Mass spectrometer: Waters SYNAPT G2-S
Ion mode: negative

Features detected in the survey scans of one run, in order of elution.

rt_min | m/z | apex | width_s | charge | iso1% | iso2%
1.90 | 588.896 | 5.1e2 | 28 | - | - | -
1.90 | 466.854 | 4.7e2 | 17 | - | - | -
1.90 | 274.024 | 4.6e2 | 15 | - | - | -
1.90 | 326.901 | 4.3e2 | 7 | - | - | -
1.90 | 198.041 | 4.0e2 | 17 | - | - | -
1.90 | 279.233 | 3.9e2 | 7 | - | - | -
1.90 | 306.919 | 3.5e2 | 14 | - | - | -
1.92 | 316.947 | 1.9e3 | 52 | 1 | 10 | -
1.92 | 258.915 | 4.1e2 | 22 | - | - | -
1.93 | 384.934 | 1.4e3 | 35 | - | - | -
1.93 | 194.905 | 1.3e3 | 60 | 1 | 12 | -
1.93 | 150.916 | 1.0e3 | 42 | - | - | -
1.93 | 378.917 | 9.9e2 | 32 | 1 | 19 | -
1.93 | 240.910 | 7.2e2 | 21 | - | - | -
1.93 | 382.894 | 3.6e2 | 35 | - | - | -
1.95 | 582.879 | 3.5e2 | 36 | - | - | -
1.97 | 244.887 | 6.2e2 | 18 | - | - | -
1.97 | 360.913 | 4.8e2 | 18 | - | - | -
1.97 | 218.982 | 4.7e2 | 18 | - | - | -
1.97 | 248.900 | 4.1e2 | 9 | - | - | -
1.97 | 586.857 | 4.0e2 | 9 | - | - | -
1.97 | 498.825 | 3.7e2 | 9 | - | - | -
1.99 | 452.922 | 9.5e2 | 46 | - | - | -
1.99 | 254.917 | 6.0e2 | 13 | - | - | -
1.99 | 430.838 | 5.0e2 | 20 | - | - | -
2.00 | 242.943 | 1.6e3 | 47 | 1 | 7 | -
2.00 | 520.908 | 6.7e2 | 36 | - | - | -
2.00 | 450.882 | 5.9e2 | 27 | - | - | -
2.00 | 224.938 | 5.8e2 | 31 | - | - | -
2.00 | 534.842 | 5.1e2 | 18 | - | - | -
2.02 | 398.867 | 8.8e2 | 30 | - | - | -
2.02 | 153.017 | 7.3e2 | 6 | - | - | -
2.02 | 304.914 | 5.7e2 | 22 | - | - | -
2.02 | 288.992 | 4.5e2 | 5 | - | - | -
2.05 | 221.005 | 9.2e2 | 7 | - | - | -
2.07 | 341.026 | 4.7e2 | 7 | - | - | -
2.07 | 509.012 | 4.1e2 | 8 | - | - | -
2.08 | 151.026 | 3.3e3 | 7 | 1 | 6 | -
2.08 | 305.050 | 2.4e3 | 8 | 1 | 12 | -
2.08 | 470.128 | 6.8e2 | 8 | - | - | -
